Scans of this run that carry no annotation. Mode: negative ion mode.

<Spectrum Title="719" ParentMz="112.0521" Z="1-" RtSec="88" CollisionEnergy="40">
<MZ>112.052 83.025</MZ>
<height>100.0 0.8</height>
</Spectrum>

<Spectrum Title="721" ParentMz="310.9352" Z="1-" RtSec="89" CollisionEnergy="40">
<MZ>213.910 168.921 156.991 144.919 78.959 75.965 65.069 59.014</MZ>
<height>21.4 20.2 22.4 18.2 17.5 17.9 16.7 100.0</height>
</Spectrum>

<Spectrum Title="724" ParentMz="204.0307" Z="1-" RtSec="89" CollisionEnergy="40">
<MZ>204.031 161.895 149.111 121.916 59.014</MZ>
<height>100.0 7.6 4.6 5.5 8.3</height>
</Spectrum>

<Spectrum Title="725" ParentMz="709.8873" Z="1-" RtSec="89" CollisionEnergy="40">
<MZ>455.172 235.975 149.963 136.076 59.014 51.896</MZ>
<height>33.8 47.3 26.4 29.8 100.0 28.5</height>
</Spectrum>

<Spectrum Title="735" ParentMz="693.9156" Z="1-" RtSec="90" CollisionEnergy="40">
<MZ>686.699 647.620 405.020 390.382 350.040 244.054 235.975 127.959 59.014</MZ>
<height>57.5 55.8 53.5 53.4 52.7 46.6 92.1 48.2 100.0</height>
</Spectrum>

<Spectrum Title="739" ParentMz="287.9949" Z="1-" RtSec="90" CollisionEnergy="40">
<MZ>254.758 136.894 101.060 59.014</MZ>
<height>11.0 9.5 10.6 100.0</height>
</Spectrum>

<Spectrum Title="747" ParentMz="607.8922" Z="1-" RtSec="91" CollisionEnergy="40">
<MZ>302.300 235.973 234.975 80.921 65.964 59.014</MZ>
<height>100.0 44.8 54.2 37.8 30.7 83.3</height>
</Spectrum>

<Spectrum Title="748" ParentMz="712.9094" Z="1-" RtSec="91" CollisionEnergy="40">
<MZ>475.816 460.696 352.397 154.128 141.018 68.943 59.014 53.042</MZ>
<height>37.4 38.1 39.1 35.1 86.4 34.5 100.0 37.7</height>
</Spectrum>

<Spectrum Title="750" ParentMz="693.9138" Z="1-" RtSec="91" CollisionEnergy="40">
<MZ>297.081 135.908 83.992 73.065 59.014</MZ>
<height>71.5 52.9 64.8 54.0 100.0</height>
</Spectrum>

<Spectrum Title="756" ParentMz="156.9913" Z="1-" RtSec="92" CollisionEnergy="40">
<MZ>59.014</MZ>
<height>100.0</height>
</Spectrum>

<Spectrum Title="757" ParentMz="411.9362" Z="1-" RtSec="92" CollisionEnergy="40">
<MZ>340.412 325.877 302.305 254.772 235.973 59.014</MZ>
<height>26.8 29.4 43.6 30.2 41.6 100.0</height>
</Spectrum>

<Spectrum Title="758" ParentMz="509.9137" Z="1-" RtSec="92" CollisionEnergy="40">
<MZ>382.357 197.841 196.219 165.794 59.014 55.921</MZ>
<height>66.3 58.3 58.6 61.1 100.0 53.4</height>
</Spectrum>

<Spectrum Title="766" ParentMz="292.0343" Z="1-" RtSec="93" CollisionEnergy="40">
<MZ>232.013 178.975 148.940 101.141 89.926 59.014 57.938</MZ>
<height>100.0 56.5 68.1 61.3 83.8 49.8 58.1</height>
</Spectrum>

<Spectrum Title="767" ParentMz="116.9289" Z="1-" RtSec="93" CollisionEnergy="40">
<MZ>116.929 100.926 99.926</MZ>
<height>100.0 4.2 34.5</height>
</Spectrum>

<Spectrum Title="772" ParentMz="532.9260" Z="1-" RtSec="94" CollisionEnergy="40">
<MZ>425.662 312.110 302.289 141.017 79.042 67.033 59.014</MZ>
<height>26.5 29.0 32.2 45.8 23.8 21.6 100.0</height>
</Spectrum>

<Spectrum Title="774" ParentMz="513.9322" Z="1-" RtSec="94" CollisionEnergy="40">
<MZ>473.519 317.978 302.284 276.074 235.974 194.903 191.984 141.018 59.014</MZ>
<height>7.2 13.3 9.6 6.6 70.6 6.5 9.9 37.3 100.0</height>
</Spectrum>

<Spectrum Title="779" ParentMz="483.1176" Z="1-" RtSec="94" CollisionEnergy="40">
<MZ>483.121 451.091 297.821 282.280 202.974 145.015 136.133 112.989 112.904 59.014</MZ>
<height>52.3 47.1 42.2 48.7 41.2 100.0 40.7 55.5 38.7 72.3</height>
</Spectrum>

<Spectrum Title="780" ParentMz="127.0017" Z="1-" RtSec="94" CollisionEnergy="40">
<MZ>68.913 59.014</MZ>
<height>12.2 100.0</height>
</Spectrum>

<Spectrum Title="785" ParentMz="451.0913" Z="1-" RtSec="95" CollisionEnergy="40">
<MZ>451.089 231.031 156.992 145.015 112.989 59.014</MZ>
<height>100.0 16.1 18.0 39.4 41.7 53.7</height>
</Spectrum>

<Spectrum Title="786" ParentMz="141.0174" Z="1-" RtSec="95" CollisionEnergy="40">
<MZ>59.014</MZ>
<height>100.0</height>
</Spectrum>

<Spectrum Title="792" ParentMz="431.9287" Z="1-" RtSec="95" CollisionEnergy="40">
<MZ>302.292 235.974 104.070 65.961 59.014 58.075</MZ>
<height>20.0 56.9 7.0 5.8 100.0 7.5</height>
</Spectrum>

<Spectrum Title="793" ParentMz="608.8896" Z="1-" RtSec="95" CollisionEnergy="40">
<MZ>466.529 383.399 337.025 302.303 235.974 155.834 83.984 59.014</MZ>
<height>31.1 30.1 28.3 35.5 44.3 32.7 28.2 100.0</height>
</Spectrum>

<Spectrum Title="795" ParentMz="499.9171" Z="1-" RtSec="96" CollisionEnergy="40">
<MZ>360.763 235.974 103.940 59.014 51.018</MZ>
<height>80.3 72.9 54.3 100.0 56.9</height>
</Spectrum>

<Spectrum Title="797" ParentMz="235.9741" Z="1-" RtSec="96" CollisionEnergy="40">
<MZ>235.974 208.951 191.985 59.014</MZ>
<height>5.2 2.6 8.0 100.0</height>
</Spectrum>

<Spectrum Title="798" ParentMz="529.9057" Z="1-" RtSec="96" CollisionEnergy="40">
<MZ>506.820 444.964 435.502 316.007 311.314 250.138 235.974 70.981 63.043 59.014</MZ>
<height>15.9 16.1 17.2 17.4 15.7 16.5 73.1 15.0 14.5 100.0</height>
</Spectrum>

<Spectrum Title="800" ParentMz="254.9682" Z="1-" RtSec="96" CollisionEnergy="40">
<MZ>173.104 131.083 115.921 59.014</MZ>
<height>63.9 100.0 16.9 36.9</height>
</Spectrum>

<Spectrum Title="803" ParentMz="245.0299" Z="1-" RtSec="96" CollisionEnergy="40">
<MZ>145.099 128.036 111.020 64.888</MZ>
<height>7.7 6.3 100.0 4.8</height>
</Spectrum>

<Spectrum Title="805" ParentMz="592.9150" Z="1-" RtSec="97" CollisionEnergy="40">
<MZ>310.082 302.304 302.268 276.751 59.014</MZ>
<height>52.5 100.0 52.1 56.0 59.1</height>
</Spectrum>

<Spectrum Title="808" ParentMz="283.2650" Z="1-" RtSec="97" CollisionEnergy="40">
<MZ>283.265 151.027</MZ>
<height>100.0 1.4</height>
</Spectrum>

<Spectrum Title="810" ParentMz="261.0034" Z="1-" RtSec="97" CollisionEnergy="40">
<MZ>229.734 188.426 111.020 70.706 66.269 59.014</MZ>
<height>11.7 11.0 100.0 9.7 10.2 13.2</height>
</Spectrum>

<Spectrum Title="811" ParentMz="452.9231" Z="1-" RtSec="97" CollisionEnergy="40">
<MZ>101.145 100.792 75.160 69.017 59.014</MZ>
<height>62.9 57.2 69.6 58.5 100.0</height>
</Spectrum>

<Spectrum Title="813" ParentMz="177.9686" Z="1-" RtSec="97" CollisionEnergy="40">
<MZ>151.953 91.932 90.924 59.014</MZ>
<height>2.6 3.8 4.6 100.0</height>
</Spectrum>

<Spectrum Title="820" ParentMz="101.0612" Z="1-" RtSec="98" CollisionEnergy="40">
<MZ>101.131 101.061 100.934 100.926 99.926</MZ>
<height>3.7 100.0 24.1 29.8 81.9</height>
</Spectrum>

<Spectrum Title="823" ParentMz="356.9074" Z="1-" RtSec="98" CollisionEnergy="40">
<MZ>328.913 302.281 190.109 177.970 156.830 156.034 122.061 70.953</MZ>
<height>96.7 100.0 72.2 68.8 68.5 66.6 65.5 66.6</height>
</Spectrum>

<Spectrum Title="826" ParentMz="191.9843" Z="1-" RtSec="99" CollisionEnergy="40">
<MZ>176.110 107.927 90.924 59.014</MZ>
<height>2.0 7.1 2.3 100.0</height>
</Spectrum>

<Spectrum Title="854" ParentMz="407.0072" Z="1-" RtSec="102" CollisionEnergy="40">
<MZ>303.232 284.376 282.997 262.531 178.403 156.824 156.242 142.311 140.411 98.418</MZ>
<height>100.0 75.9 79.6 81.2 68.1 74.6 74.1 79.5 71.3 72.9</height>
</Spectrum>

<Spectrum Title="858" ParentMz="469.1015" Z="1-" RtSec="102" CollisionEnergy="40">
<MZ>302.279 282.015 193.136 183.197 149.122 143.834 60.008</MZ>
<height>100.0 70.7 65.3 66.7 73.1 68.0 66.7</height>
</Spectrum>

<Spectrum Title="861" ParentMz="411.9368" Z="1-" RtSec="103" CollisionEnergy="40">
<MZ>302.288 235.974 214.590 135.618 59.788 59.014</MZ>
<height>18.3 60.5 14.0 12.9 12.4 100.0</height>
</Spectrum>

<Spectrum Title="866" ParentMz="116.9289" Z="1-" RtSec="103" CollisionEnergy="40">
<MZ>116.929 100.926 99.926</MZ>
<height>100.0 2.9 32.8</height>
</Spectrum>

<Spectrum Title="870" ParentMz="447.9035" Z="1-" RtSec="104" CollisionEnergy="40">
<MZ>431.169 373.740 302.290 199.862 135.930</MZ>
<height>67.1 60.7 100.0 62.6 57.7</height>
</Spectrum>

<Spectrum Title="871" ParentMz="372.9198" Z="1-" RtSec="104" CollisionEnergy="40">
<MZ>341.296 299.937 246.862 236.972 174.934 126.029 65.913 59.014</MZ>
<height>19.7 22.6 22.2 25.7 32.5 21.4 20.4 100.0</height>
</Spectrum>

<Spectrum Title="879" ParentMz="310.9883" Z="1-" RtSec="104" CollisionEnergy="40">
<MZ>303.055 282.993 120.092 115.993 85.080 78.959 77.082</MZ>
<height>64.9 100.0 61.7 72.3 70.7 81.9 58.0</height>
</Spectrum>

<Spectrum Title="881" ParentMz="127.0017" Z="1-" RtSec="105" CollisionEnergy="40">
<MZ>109.812 107.698 106.818 61.076 59.385 50.157</MZ>
<height>100.0 89.8 82.8 88.9 89.4 82.0</height>
</Spectrum>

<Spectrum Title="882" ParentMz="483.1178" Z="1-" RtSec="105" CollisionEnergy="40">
<MZ>411.720 357.330 268.138 259.150 145.015</MZ>
<height>75.2 77.4 89.9 69.5 100.0</height>
</Spectrum>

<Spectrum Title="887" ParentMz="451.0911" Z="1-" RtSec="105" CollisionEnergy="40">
<MZ>451.093 341.715 302.299 266.330 244.960 186.852 172.947 159.032 145.015 112.989 59.014</MZ>
<height>100.0 20.8 21.9 17.7 17.4 18.8 16.5 15.9 37.6 25.5 20.3</height>
</Spectrum>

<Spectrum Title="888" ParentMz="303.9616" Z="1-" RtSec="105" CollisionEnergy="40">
<MZ>280.718 258.999 116.929 106.008</MZ>
<height>95.9 80.5 100.0 82.0</height>
</Spectrum>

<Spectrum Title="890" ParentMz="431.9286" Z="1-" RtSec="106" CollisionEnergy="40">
<MZ>203.932 194.321 170.449 161.646 117.297 107.816 75.871 65.378 60.834 59.014</MZ>
<height>53.3 61.1 54.2 51.4 59.7 55.0 56.0 49.4 59.9 100.0</height>
</Spectrum>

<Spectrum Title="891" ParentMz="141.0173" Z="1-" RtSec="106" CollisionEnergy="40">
<MZ>139.065 129.902 83.108 64.958 61.894 59.014</MZ>
<height>3.1 3.5 2.8 2.7 2.9 100.0</height>
</Spectrum>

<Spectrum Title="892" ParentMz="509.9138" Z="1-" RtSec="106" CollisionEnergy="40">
<MZ>107.868 87.039 69.121 58.742</MZ>
<height>100.0 87.0 97.4 84.7</height>
</Spectrum>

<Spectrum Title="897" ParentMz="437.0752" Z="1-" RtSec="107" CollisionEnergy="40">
<MZ>163.262 101.816 73.069 71.332 57.957</MZ>
<height>85.1 80.1 100.0 79.9 81.2</height>
</Spectrum>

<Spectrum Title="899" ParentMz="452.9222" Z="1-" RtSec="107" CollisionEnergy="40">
<MZ>402.248 302.292 179.905 59.014</MZ>
<height>57.6 100.0 56.0 59.8</height>
</Spectrum>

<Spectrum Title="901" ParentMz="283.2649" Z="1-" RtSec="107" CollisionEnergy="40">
<MZ>283.265 151.027</MZ>
<height>100.0 3.4</height>
</Spectrum>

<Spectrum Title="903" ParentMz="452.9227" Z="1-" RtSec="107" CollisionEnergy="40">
<MZ>292.999 149.118 59.014 54.957</MZ>
<height>70.1 62.2 100.0 49.3</height>
</Spectrum>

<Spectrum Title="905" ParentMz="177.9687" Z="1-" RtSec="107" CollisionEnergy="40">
<MZ>151.953 91.932 91.921 90.924 59.014</MZ>
<height>2.8 3.1 2.2 4.5 100.0</height>
</Spectrum>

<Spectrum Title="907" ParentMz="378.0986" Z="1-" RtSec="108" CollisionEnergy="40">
<MZ>364.363 281.170 172.961 62.087</MZ>
<height>88.2 100.0 94.9 91.5</height>
</Spectrum>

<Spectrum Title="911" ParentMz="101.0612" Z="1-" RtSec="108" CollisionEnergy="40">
<MZ>101.061 98.929</MZ>
<height>100.0 3.6</height>
</Spectrum>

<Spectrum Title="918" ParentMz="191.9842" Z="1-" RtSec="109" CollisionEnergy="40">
<MZ>107.927 90.923 59.014</MZ>
<height>5.4 2.1 100.0</height>
</Spectrum>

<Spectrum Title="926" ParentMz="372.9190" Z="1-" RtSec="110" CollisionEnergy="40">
<MZ>115.921 85.954 80.963 59.014</MZ>
<height>22.5 13.0 19.2 100.0</height>
</Spectrum>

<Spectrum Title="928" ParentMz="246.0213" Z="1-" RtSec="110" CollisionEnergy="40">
<MZ>203.974 158.940 149.122 148.044 116.929 96.864 59.014</MZ>
<height>72.7 84.6 46.1 100.0 43.5 41.5 65.9</height>
</Spectrum>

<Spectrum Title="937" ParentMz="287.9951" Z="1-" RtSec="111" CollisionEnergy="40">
<MZ>258.337 164.816 111.021 59.308 59.014 55.195 52.435 51.749</MZ>
<height>10.0 7.2 17.4 7.2 100.0 9.0 8.7 7.8</height>
</Spectrum>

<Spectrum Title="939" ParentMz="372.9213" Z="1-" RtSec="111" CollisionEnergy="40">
<MZ>370.980 302.314 274.156 193.964 185.026 182.799 129.892 59.014</MZ>
<height>14.5 17.7 14.8 19.3 15.4 13.9 15.4 100.0</height>
</Spectrum>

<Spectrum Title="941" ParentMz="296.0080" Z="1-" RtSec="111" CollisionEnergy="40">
<MZ>250.003 143.185 134.118 134.061 132.047 119.051 115.929 114.889 75.889</MZ>
<height>64.1 26.2 26.6 32.1 28.8 100.0 82.4 28.1 26.2</height>
</Spectrum>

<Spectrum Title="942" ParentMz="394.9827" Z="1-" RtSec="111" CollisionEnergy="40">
<MZ>392.699 315.017 297.009 254.201 149.130 57.021</MZ>
<height>58.8 100.0 70.6 65.0 58.7 44.2</height>
</Spectrum>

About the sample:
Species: Mus musculus
Instrument: Thermo Q Exactive HF hybrid Orbitrap
Study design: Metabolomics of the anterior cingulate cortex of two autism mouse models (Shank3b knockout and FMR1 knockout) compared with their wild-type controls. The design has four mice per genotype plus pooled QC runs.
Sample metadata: material: anterior cingulate cortex; genotype: FMR1 knockout; sample source: Anterior Cingulate Cortex; treatment: KO; chromatography: Reversed phase; Thermo Hypersil GOLD aQ (100 x 2.1mm,1.9um)
Data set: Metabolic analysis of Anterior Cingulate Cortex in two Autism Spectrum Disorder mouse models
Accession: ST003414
